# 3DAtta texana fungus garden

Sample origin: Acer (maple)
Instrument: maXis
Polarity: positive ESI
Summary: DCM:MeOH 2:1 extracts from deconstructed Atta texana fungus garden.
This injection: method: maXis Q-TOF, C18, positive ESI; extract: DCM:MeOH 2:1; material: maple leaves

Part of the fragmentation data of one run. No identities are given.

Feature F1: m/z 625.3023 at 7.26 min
M/Z	Intensity
455.9869	55
475.9945	52
477.9903	76
540.0064	155
541.0070	53
552.2749	113
565.2756	63
622.0290	999
623.0318	386
625.3005	288

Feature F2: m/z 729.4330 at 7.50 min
M/Z	Intensity
121.0992	87
137.0610	305
231.1756	212
249.1864	285
277.1798	999
278.1811	243
295.1897	133
351.2108	109
613.4486	597
614.4446	304

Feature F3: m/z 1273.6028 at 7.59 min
M/Z	Intensity
552.2742	67
581.2424	213
582.2442	74
593.2742	304
594.2797	101
637.3050	886
638.3076	378
639.2801	999
640.2829	334
641.2876	50

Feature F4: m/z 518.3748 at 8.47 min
M/Z	Intensity
249.0685	92
305.1303	332
306.1333	60
361.1923	999
362.1954	248
363.2017	26
417.2555	374
418.2594	90
473.3188	129
474.3214	27

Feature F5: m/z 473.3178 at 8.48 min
M/Z	Intensity
173.0363	41
249.0656	228
250.0727	55
305.1329	432
306.1301	96
361.1922	999
362.1943	215
417.2592	161
418.2600	43
471.3544	64

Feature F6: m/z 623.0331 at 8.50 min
M/Z	Intensity
393.9680	230
413.9793	129
415.9718	123
455.9861	157
475.9923	229
477.9904	427
540.0043	916
541.0062	131
558.0139	293
623.0317	999

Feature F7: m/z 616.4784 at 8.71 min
M/Z	Intensity
135.1191	59
193.0514	69
195.0677	88
211.0602	224
213.0747	999
214.0750	113
269.1347	118
287.1540	104
345.2161	100
616.4805	110

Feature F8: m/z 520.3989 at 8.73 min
M/Z	Intensity
149.0944	153
191.1082	162
209.1163	146
232.1324	221
250.1426	999
278.1403	227
296.1492	268
408.2770	271
505.3638	170
520.3986	624

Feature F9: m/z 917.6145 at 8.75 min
M/Z	Intensity
415.1749	999
416.1786	212
471.2383	843
472.2414	253
527.3000	916
528.3036	321
563.2257	245
581.2388	281
619.2869	162
675.3544	173

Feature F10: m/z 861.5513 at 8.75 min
M/Z	Intensity
415.1746	999
416.1790	322
471.2370	942
472.2466	203
527.3001	935
528.3037	258
563.2255	178
619.2888	175
675.3561	215
861.5515	236

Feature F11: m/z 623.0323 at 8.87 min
M/Z	Intensity
393.9725	162
413.9792	144
415.9742	129
455.9879	204
475.9936	241
477.9883	428
540.0061	962
541.0073	139
558.0172	329
623.0322	999

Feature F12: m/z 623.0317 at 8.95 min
M/Z	Intensity
331.9488	94
393.9677	137
415.9734	122
455.9886	138
475.9937	225
477.9877	270
540.0059	776
541.0043	86
558.0184	267
623.0314	999

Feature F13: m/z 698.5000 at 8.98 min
M/Z	Intensity
119.0856	999
120.0887	80
129.0540	64
157.0978	44
385.2975	72
653.4442	88
654.4447	61
678.6437	52
695.4280	174
696.4337	117

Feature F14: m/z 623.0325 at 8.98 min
M/Z	Intensity
331.9515	129
393.9661	148
415.9702	127
455.9891	137
475.9951	260
477.9881	302
540.0047	873
541.0137	111
558.0145	330
623.0305	999

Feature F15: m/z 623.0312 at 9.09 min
M/Z	Intensity
331.9511	110
393.9681	238
413.9779	149
415.9737	131
455.9854	128
475.9927	142
477.9861	299
540.0056	999
558.0148	411
623.0330	999

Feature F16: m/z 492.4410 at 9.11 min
M/Z	Intensity
139.0364	234
149.0926	218
163.1101	359
165.0912	999
181.0501	473
191.1052	180
247.1660	151
411.3524	168
429.3723	700
430.3719	239

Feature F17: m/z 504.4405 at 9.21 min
M/Z	Intensity
151.0741	257
165.0555	124
167.0713	999
179.0678	154
193.0890	173
207.1064	206
221.1158	134
431.3517	652
432.3571	371
465.3685	192

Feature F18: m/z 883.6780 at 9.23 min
M/Z	Intensity
187.0362	523
188.0376	61
205.0471	56
431.3517	66
453.3342	999
454.3377	240
455.3402	81
591.2598	180
608.2590	50
609.2728	83

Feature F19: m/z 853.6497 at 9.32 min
M/Z	Intensity
288.1581	114
306.1698	226
316.1570	111
334.1638	999
335.1682	255
350.1606	59
352.1745	790
353.1774	167
464.3031	97
853.6467	416

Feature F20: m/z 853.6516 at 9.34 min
M/Z	Intensity
270.1473	145
288.1566	107
306.1685	222
332.1501	115
334.1652	999
335.1695	181
352.1745	941
353.1737	166
752.5667	142
853.6528	373

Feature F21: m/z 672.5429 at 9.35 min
M/Z	Intensity
193.0503	83
195.0629	82
211.0579	141
213.0755	999
214.0790	119
253.0693	44
271.0787	59
343.2145	72
455.3365	37
575.4992	116

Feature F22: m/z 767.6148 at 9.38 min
M/Z	Intensity
195.0025	370
262.1400	110
290.1400	171
308.1496	999
309.1502	150
313.2732	114
326.1575	159
335.2580	135
577.5142	141
767.6145	184

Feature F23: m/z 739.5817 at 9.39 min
M/Z	Intensity
216.1388	83
234.1500	88
244.1327	132
262.1443	161
280.1514	80
290.1392	190
306.1384	86
308.1488	999
309.1520	160
326.1567	108

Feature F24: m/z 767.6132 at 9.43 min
M/Z	Intensity
195.0024	397
251.0897	200
262.1418	169
290.1400	112
306.1357	88
308.1487	999
309.1509	146
326.1612	114
577.5183	145
767.6169	158

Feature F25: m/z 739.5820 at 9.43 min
M/Z	Intensity
234.1477	95
244.1337	120
251.0923	218
262.1433	268
280.1531	140
290.1374	139
308.1494	999
309.1526	236
326.1589	170
737.4744	688

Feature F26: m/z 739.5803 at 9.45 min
M/Z	Intensity
244.1326	79
262.1425	135
280.1526	116
290.1390	152
306.1322	93
308.1474	999
309.1505	168
326.1567	140
575.4298	74
737.4774	112

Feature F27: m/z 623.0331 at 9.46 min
M/Z	Intensity
331.9533	91
393.9703	204
413.9734	132
455.9851	138
475.9952	154
477.9884	308
540.0051	747
541.0132	117
558.0129	317
623.0309	999

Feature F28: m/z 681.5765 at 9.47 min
M/Z	Intensity
192.1402	148
220.0988	71
236.1262	108
262.1058	541
263.1142	108
264.1221	999
265.1251	82
280.1179	220
282.1326	401
283.1392	66

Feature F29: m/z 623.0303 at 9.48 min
M/Z	Intensity
351.9589	116
393.9664	269
415.9724	138
455.9844	160
475.9854	262
477.9880	258
540.0026	728
541.0121	151
558.0211	285
623.0300	999

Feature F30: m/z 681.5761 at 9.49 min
M/Z	Intensity
163.1127	123
190.1215	170
192.1378	263
218.1178	65
236.1257	138
262.1020	117
264.1223	999
265.1246	214
282.1346	354
681.5783	77

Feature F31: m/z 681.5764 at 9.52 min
M/Z	Intensity
168.0995	40
190.1210	85
192.1377	220
193.1428	45
236.1282	87
237.1339	43
264.1225	999
265.1269	165
282.1346	329
681.5795	61

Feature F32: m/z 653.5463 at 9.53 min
M/Z	Intensity
163.1106	66
165.1256	56
190.1221	129
192.1384	200
218.1165	95
236.1270	112
262.1078	63
264.1228	999
265.1269	134
282.1335	232

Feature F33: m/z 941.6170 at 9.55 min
M/Z	Intensity
313.2722	98
314.2773	116
339.2873	138
340.2913	103
556.1963	93
578.5258	98
629.2263	125
630.2241	116
631.2206	71
941.6155	999

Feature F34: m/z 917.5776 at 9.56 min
M/Z	Intensity
551.2645	999
552.2697	526
553.2715	124
579.2585	51
607.2531	77
638.2696	45
639.2800	523
640.2860	164
830.5717	74
917.5788	497

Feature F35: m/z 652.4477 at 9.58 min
M/Z	Intensity
262.1075	72
282.1328	82
439.2038	340
440.2058	95
495.2661	999
496.2696	255
551.3293	699
552.3345	172
607.3901	338
608.3934	120

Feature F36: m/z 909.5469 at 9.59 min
M/Z	Intensity
555.2339	89
581.2127	154
582.2244	68
587.2776	62
613.2390	91
629.2633	155
631.2514	999
632.2523	433
633.2617	84
909.5505	796

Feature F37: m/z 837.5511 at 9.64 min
M/Z	Intensity
346.1910	99
347.1977	162
390.1812	508
391.1894	391
392.1884	148
541.2432	557
542.2461	217
558.2457	161
559.2532	999
560.2584	380

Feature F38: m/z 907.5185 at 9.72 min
M/Z	Intensity
569.2052	658
570.2045	375
571.2023	176
597.1992	207
598.1946	98
601.2288	108
628.2147	189
629.2228	999
630.2244	708
631.2234	260

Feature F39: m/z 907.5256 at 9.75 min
M/Z	Intensity
541.2049	186
569.2048	787
570.2068	360
571.2017	102
597.1983	193
601.2288	106
628.2130	211
629.2273	999
630.2248	639
631.2265	335

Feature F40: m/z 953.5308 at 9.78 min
M/Z	Intensity
557.1971	126
588.2202	270
615.2039	248
616.2133	161
643.2034	999
644.2070	462
645.2043	345
675.2302	409
676.2327	212
677.2342	154

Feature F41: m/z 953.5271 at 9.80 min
M/Z	Intensity
557.2005	137
588.2255	274
589.2231	175
615.2032	176
616.2145	109
643.2062	999
644.2089	649
645.2086	271
675.2309	324
953.5318	133

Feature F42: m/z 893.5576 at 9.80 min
M/Z	Intensity
538.2493	21
539.2438	999
540.2448	380
541.2509	84
542.2350	22
583.2360	35
614.2468	53
615.2600	224
616.2626	119
893.5591	242

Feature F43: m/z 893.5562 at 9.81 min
M/Z	Intensity
538.2322	18
539.2421	999
540.2455	345
541.2480	65
570.2690	17
583.2296	31
614.2488	37
615.2583	185
616.2571	88
893.5559	238

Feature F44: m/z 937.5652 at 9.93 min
M/Z	Intensity
492.2148	840
493.2155	128
599.2483	317
600.2552	149
627.2483	951
628.2464	394
629.2267	183
659.2682	999
660.2676	333
661.2786	113

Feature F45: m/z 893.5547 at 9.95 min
M/Z	Intensity
539.2421	999
540.2442	331
541.2469	70
570.2584	12
583.2317	28
614.2508	27
615.2569	192
616.2612	72
617.2629	10
893.5544	243

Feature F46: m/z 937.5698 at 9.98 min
M/Z	Intensity
432.1914	90
492.2129	612
493.2166	180
523.2356	90
599.2502	299
627.2459	661
628.2500	291
629.2385	103
659.2715	999
660.2736	414

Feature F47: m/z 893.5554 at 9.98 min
M/Z	Intensity
538.2345	21
539.2422	999
540.2439	320
541.2474	71
583.2279	22
614.2538	24
615.2584	179
616.2624	67
617.2669	21
893.5568	213

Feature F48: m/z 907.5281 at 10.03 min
M/Z	Intensity
541.2107	123
569.2051	422
570.2077	329
571.1987	115
601.2271	84
602.2214	105
628.2192	297
629.2275	999
630.2278	608
631.2276	242

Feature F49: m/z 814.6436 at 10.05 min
M/Z	Intensity
350.1949	331
368.2036	529
396.2762	356
424.2704	999
425.2694	347
442.2816	427
480.3334	567
481.3441	340
554.4084	734
610.4714	531

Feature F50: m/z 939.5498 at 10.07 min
M/Z	Intensity
556.1954	366
557.1961	195
558.1982	105
574.2031	100
627.2470	164
629.2224	999
630.2256	659
631.2273	183
661.2504	158
939.5560	128

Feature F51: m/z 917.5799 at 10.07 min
M/Z	Intensity
589.2539	96
621.2674	999
622.2781	290
638.2741	319
639.2822	551
640.2792	287
641.2603	248
899.5726	259
900.5681	134
917.5788	384

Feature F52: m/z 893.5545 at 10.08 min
M/Z	Intensity
539.2411	999
540.2452	477
541.2476	74
583.2386	64
612.2728	47
614.2576	60
615.2590	272
616.2515	69
889.7047	50
893.5486	318

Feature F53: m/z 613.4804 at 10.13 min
M/Z	Intensity
95.0849	108
142.0713	60
167.0544	62
182.1061	56
268.9799	84
314.3340	57
335.2555	81
355.0626	75
357.0796	59
613.4792	999

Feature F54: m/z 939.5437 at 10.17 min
M/Z	Intensity
556.1970	383
557.1981	164
558.1923	60
629.2233	999
630.2285	487
631.2268	191
632.2269	80
661.2501	96
662.2554	52
939.5464	92

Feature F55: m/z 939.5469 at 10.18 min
M/Z	Intensity
556.1986	494
557.1960	229
558.1953	121
574.1986	110
587.2140	67
629.2268	999
630.2253	377
631.2241	249
661.2457	112
939.5417	89

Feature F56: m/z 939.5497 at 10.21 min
M/Z	Intensity
556.1937	323
557.1985	249
558.2005	72
574.2098	100
629.2236	999
630.2272	528
631.2220	162
647.2421	80
661.2482	91
939.5513	115

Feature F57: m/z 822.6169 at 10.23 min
M/Z	Intensity
222.0591	999
414.2504	133
482.3014	133
554.0016	143
804.6144	329
805.5987	130
805.6330	177
819.6008	145
820.6231	755
822.6180	965

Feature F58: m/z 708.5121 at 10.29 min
M/Z	Intensity
439.2038	164
495.2660	794
496.2702	260
551.3290	999
552.3336	321
553.3352	94
607.3917	974
608.3946	370
663.4527	634
664.4589	322

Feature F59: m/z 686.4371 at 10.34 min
M/Z	Intensity
145.1034	26
313.2710	16
349.1271	19
430.0835	15
497.2726	23
498.3026	16
553.3307	23
554.3321	15
666.4837	16
686.4346	999

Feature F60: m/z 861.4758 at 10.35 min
M/Z	Intensity
98.9817	54
133.0924	36
196.1147	51
271.2544	39
280.1985	42
583.2573	94
584.2524	80
605.2567	61
606.2479	38
861.4728	999

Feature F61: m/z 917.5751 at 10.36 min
M/Z	Intensity
579.2573	248
621.2709	999
622.2756	302
638.2717	200
639.2798	604
640.2825	325
641.2899	251
899.5565	211
900.5722	139
917.5782	582

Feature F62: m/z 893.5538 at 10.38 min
M/Z	Intensity
538.2296	32
539.2410	999
540.2420	356
541.2499	75
571.2606	25
583.2353	35
614.2597	32
615.2551	340
616.2611	143
893.5554	422

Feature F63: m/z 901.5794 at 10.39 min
M/Z	Intensity
531.2342	118
559.2374	167
563.2599	172
591.2586	999
592.2613	350
622.2777	151
623.2852	502
625.2652	129
869.5692	147
901.5836	324

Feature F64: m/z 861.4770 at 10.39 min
M/Z	Intensity
197.0674	27
261.2104	24
278.1279	25
307.2751	31
389.2125	36
583.2535	128
584.2592	27
605.2307	113
606.2421	34
861.4750	999

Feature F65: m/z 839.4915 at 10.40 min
M/Z	Intensity
207.0577	91
353.2650	72
354.2697	79
375.2440	85
564.2463	95
579.2870	80
613.4771	999
614.4747	418
615.4821	115
839.4908	266

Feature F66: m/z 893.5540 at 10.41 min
M/Z	Intensity
539.2403	999
540.2423	419
541.2418	69
583.2366	42
584.2359	20
614.2532	31
615.2563	263
616.2606	114
617.2717	19
893.5519	376

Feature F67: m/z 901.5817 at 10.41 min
M/Z	Intensity
531.2395	136
563.2682	133
591.2571	999
592.2612	466
622.2740	126
623.2836	372
624.2899	164
869.5587	159
870.5555	108
901.5887	390

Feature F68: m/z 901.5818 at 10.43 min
M/Z	Intensity
531.2358	132
563.2618	152
564.2759	192
591.2567	999
592.2588	393
593.2579	184
622.2738	151
623.2863	513
624.2861	145
901.5752	392

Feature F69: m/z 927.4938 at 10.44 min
M/Z	Intensity
537.2161	126
589.1754	700
590.1724	138
591.1772	201
629.2186	148
648.1864	999
649.1865	556
650.1859	433
651.1852	321
923.5760	118

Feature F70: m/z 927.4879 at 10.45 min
M/Z	Intensity
556.1985	182
589.1738	614
590.1747	507
591.1821	241
645.2652	304
646.2760	211
648.1839	999
649.1941	540
650.1863	354
651.1844	388

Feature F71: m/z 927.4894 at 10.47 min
M/Z	Intensity
589.1716	734
591.1701	188
620.2311	195
621.2341	190
629.2289	321
645.2701	266
648.1854	999
649.1975	517
650.1828	413
923.5746	176

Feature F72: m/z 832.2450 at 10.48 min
M/Z	Intensity
239.0920	452
240.0969	134
281.0504	228
299.0596	412
300.0665	201
355.0701	999
356.0653	196
359.0246	179
360.0288	172
416.0500	120

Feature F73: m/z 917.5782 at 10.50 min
M/Z	Intensity
552.2698	124
565.2417	148
579.2584	393
580.2613	233
607.2546	103
638.2744	96
639.2780	795
640.2834	350
885.5482	66
917.5796	999

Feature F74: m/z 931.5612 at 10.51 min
M/Z	Intensity
561.2184	117
589.1903	136
620.2248	999
621.2351	921
622.2357	331
653.2606	97
899.5329	852
900.5374	425
901.5315	144
931.5545	132

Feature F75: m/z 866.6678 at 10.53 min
M/Z	Intensity
533.2529	138
592.2685	314
593.2753	999
594.2742	23
862.4721	11
866.6711	249

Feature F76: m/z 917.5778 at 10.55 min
M/Z	Intensity
552.2682	102
565.2439	143
579.2599	473
580.2617	194
607.2564	180
639.2833	885
640.2845	326
885.5540	156
886.5617	82
917.5776	999

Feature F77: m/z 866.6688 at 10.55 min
M/Z	Intensity
533.2545	135
565.2777	11
592.2690	273
593.2745	999
594.2784	34
862.4808	36
863.4799	25
866.6668	291

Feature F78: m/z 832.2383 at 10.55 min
M/Z	Intensity
167.0551	376
221.0864	192
225.0406	184
239.0968	480
299.0611	689
300.0639	193
355.0704	999
356.0717	448
357.0708	279
359.0282	315

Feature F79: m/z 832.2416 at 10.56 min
M/Z	Intensity
167.0580	238
221.0808	202
225.0399	294
239.0937	520
281.0511	173
299.0617	737
355.0694	999
356.0717	317
359.0288	387
415.0358	233

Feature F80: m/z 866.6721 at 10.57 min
M/Z	Intensity
533.2108	34
533.2559	163
592.2686	385
593.2202	36
593.2740	999
594.2723	39
862.5013	57
863.4813	75
864.4739	41
866.6720	630

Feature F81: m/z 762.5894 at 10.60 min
M/Z	Intensity
151.0712	72
195.0041	91
307.1390	52
418.2619	55
494.3573	74
538.3445	67
606.4770	66
650.4646	135
651.4639	79
762.5899	999

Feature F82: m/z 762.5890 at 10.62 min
M/Z	Intensity
418.2629	107
494.3434	127
538.3406	135
573.4913	112
574.5002	62
604.4570	89
606.4702	98
650.4673	332
651.4728	93
762.5884	999

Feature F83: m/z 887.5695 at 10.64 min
M/Z	Intensity
515.2412	260
516.2410	140
575.2653	999
576.2643	341
608.2574	125
609.2628	162
613.4908	123
614.4858	93
869.5781	84
887.5664	688

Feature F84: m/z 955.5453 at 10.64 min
M/Z	Intensity
572.1972	262
627.2064	642
628.2117	388
645.2220	930
646.2177	533
677.2427	999
678.2520	715
679.2473	315
952.5853	309
955.5397	285

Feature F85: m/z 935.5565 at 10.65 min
M/Z	Intensity
556.1940	241
557.2048	130
597.2372	351
598.2374	158
613.2713	205
624.2167	140
625.2327	254
626.2289	251
629.2281	999
661.2603	195

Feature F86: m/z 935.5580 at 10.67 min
M/Z	Intensity
537.2092	129
556.1966	345
597.2324	497
613.2539	235
625.2285	434
629.2269	999
630.2318	160
657.2554	201
875.5211	125
903.5272	208

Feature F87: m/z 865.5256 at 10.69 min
M/Z	Intensity
533.2534	355
534.2578	160
592.2664	337
593.2753	999
594.2771	368
595.2812	93
861.4742	184
862.4823	207
863.4756	152
865.5278	760

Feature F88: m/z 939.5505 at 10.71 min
M/Z	Intensity
556.1964	322
557.1980	270
558.2017	106
574.2053	75
629.2256	999
630.2296	508
631.2238	294
632.2321	47
661.2505	66
939.5497	118

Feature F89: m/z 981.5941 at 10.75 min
M/Z	Intensity
607.2498	106
611.2464	123
671.2617	107
702.2910	402
703.2971	265
704.2922	133
949.5778	111
963.5803	472
964.5938	275
981.5922	999

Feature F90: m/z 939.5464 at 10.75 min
M/Z	Intensity
556.1910	309
557.1955	212
558.1940	89
574.2060	90
629.2249	999
630.2281	455
631.2234	243
647.2202	42
661.2487	71
939.5421	99

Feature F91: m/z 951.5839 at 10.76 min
M/Z	Intensity
597.2377	439
598.2399	203
641.2601	536
642.2697	220
645.2184	322
672.2809	205
673.2853	327
677.2360	203
919.5555	223
951.5841	999

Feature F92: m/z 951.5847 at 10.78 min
M/Z	Intensity
380.1736	217
597.2333	344
641.2525	216
645.2133	241
672.2830	209
673.2871	292
677.2439	180
919.5687	215
920.5508	180
951.5791	999

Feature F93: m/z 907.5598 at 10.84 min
M/Z	Intensity
525.2528	186
542.2478	141
584.2639	557
585.2716	999
586.2655	419
628.2598	306
629.2617	415
630.2617	194
863.5560	169
907.5565	440

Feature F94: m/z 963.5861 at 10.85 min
M/Z	Intensity
533.2164	46
534.2210	48
593.2374	66
621.2363	999
622.2369	452
623.2357	78
653.2607	190
654.2617	48
899.5342	53
963.5853	251

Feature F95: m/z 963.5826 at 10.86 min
M/Z	Intensity
549.2512	50
621.2335	999
622.2359	453
623.2382	106
653.2585	216
654.2631	87
899.5269	65
931.5643	56
932.5673	42
963.5825	153

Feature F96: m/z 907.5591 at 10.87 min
M/Z	Intensity
525.2476	212
584.2595	538
585.2631	999
586.2740	193
592.2618	184
628.2491	318
629.2590	504
848.6602	200
863.5630	262
907.5496	396

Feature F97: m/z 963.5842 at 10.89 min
M/Z	Intensity
534.2216	46
621.2328	999
622.2347	283
623.2479	126
635.2603	40
652.2482	57
653.2610	236
654.2664	107
931.5473	81
963.5856	164

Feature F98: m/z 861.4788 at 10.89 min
M/Z	Intensity
169.0958	25
283.0128	28
318.1341	25
336.1402	62
583.2632	47
584.2606	27
605.2393	103
606.2413	36
858.6413	29
861.4764	999

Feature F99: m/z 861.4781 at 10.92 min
M/Z	Intensity
263.2485	19
279.2404	17
336.1397	30
533.2546	21
583.2508	82
585.2468	28
593.2665	43
594.2896	24
605.2352	97
861.4802	999

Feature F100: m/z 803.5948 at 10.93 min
M/Z	Intensity
109.1014	18
187.0362	623
188.0397	87
205.0478	81
278.1414	19
639.5465	999
640.5536	375
641.5511	86
785.5891	25
803.5931	781

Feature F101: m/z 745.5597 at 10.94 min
M/Z	Intensity
149.0567	90
163.1404	83
195.0022	163
241.0609	106
573.4875	131
633.4432	387
634.4359	167
742.6056	95
743.4551	108
745.5648	999

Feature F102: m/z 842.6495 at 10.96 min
M/Z	Intensity
279.0844	98
281.0942	57
336.1389	91
375.2473	70
613.4773	348
614.4807	335
615.4813	56
730.5286	58
840.6420	121
842.6470	999

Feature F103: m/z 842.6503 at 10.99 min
M/Z	Intensity
281.0978	69
290.1391	70
336.1476	99
354.2672	72
613.4810	379
614.4817	179
730.5225	56
839.5104	61
840.6359	189
842.6473	999

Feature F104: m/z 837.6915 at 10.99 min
M/Z	Intensity
244.1313	409
246.1493	389
290.1406	409
318.1315	309
336.1452	999
337.1498	221
354.1570	212
375.2438	174
613.4841	769
614.4871	209

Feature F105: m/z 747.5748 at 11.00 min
M/Z	Intensity
195.0063	26
195.0685	26
223.0605	22
241.0670	26
243.0747	31
635.4568	148
636.4442	59
745.4772	21
745.5597	141
747.5760	999

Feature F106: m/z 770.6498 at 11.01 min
M/Z	Intensity
169.0465	72
195.0032	999
195.0680	82
197.0766	79
241.0711	656
242.0732	82
259.0779	79
577.5210	96
767.4788	103
768.4696	75

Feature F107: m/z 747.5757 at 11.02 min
M/Z	Intensity
109.1027	27
194.9991	27
241.0687	47
351.2149	29
523.3270	35
635.4465	140
636.4397	52
745.4991	28
745.5611	108
747.5764	999

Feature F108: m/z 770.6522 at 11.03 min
M/Z	Intensity
169.0516	63
195.0029	999
197.0830	76
241.0716	321
259.0841	101
574.4938	71
575.5063	54
577.5362	52
596.4666	56
767.4892	67

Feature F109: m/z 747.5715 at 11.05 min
M/Z	Intensity
195.0015	131
241.0673	72
242.0751	79
351.2158	66
633.4404	153
634.4349	72
635.4457	207
745.4816	96
745.5555	999
747.5735	631

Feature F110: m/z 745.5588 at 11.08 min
M/Z	Intensity
169.0506	253
195.0034	141
222.0461	116
223.0591	123
241.0685	701
242.0672	184
259.0776	124
521.3036	123
633.4424	349
745.5568	999

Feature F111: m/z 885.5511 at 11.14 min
M/Z	Intensity
230.9954	8
515.2543	11
531.2429	8
548.2717	11
575.2628	32
576.2621	15
609.2782	10
825.5278	30
826.5378	15
885.5504	999

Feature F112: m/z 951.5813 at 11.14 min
M/Z	Intensity
597.2336	412
645.2236	203
670.2646	355
671.2695	358
672.2747	377
673.2806	262
677.2363	218
919.5624	220
949.5764	210
951.5778	999

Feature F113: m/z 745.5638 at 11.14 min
M/Z	Intensity
169.0485	49
196.0668	58
223.0602	43
333.1982	49
349.1989	45
522.3084	55
633.4346	298
634.4360	123
635.4206	45
745.5553	999

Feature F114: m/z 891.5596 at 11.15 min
M/Z	Intensity
569.2762	204
570.2458	222
571.2539	305
612.2546	846
613.2615	999
614.2659	291
887.5425	591
888.5676	635
889.5780	266
891.5596	372

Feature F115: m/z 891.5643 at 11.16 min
M/Z	Intensity
423.2132	190
568.2706	367
569.2790	247
571.2546	409
612.2610	834
613.2588	999
614.2505	213
887.5741	257
888.5860	377
891.5634	643

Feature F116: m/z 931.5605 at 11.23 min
M/Z	Intensity
565.2465	999
566.2469	666
567.2479	260
593.2395	163
594.2494	94
621.2371	200
625.2692	166
653.2643	826
654.2590	381
931.5635	151

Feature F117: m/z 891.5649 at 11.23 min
M/Z	Intensity
569.2700	289
571.2496	292
612.2593	764
613.2599	999
614.2701	450
849.5506	356
887.5664	410
888.5673	369
889.5830	224
891.5671	660

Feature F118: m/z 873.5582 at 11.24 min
M/Z	Intensity
533.2526	339
535.2324	530
536.2434	242
592.2701	301
593.2722	763
594.2871	338
595.2540	999
596.2534	323
871.5765	596
873.5558	949
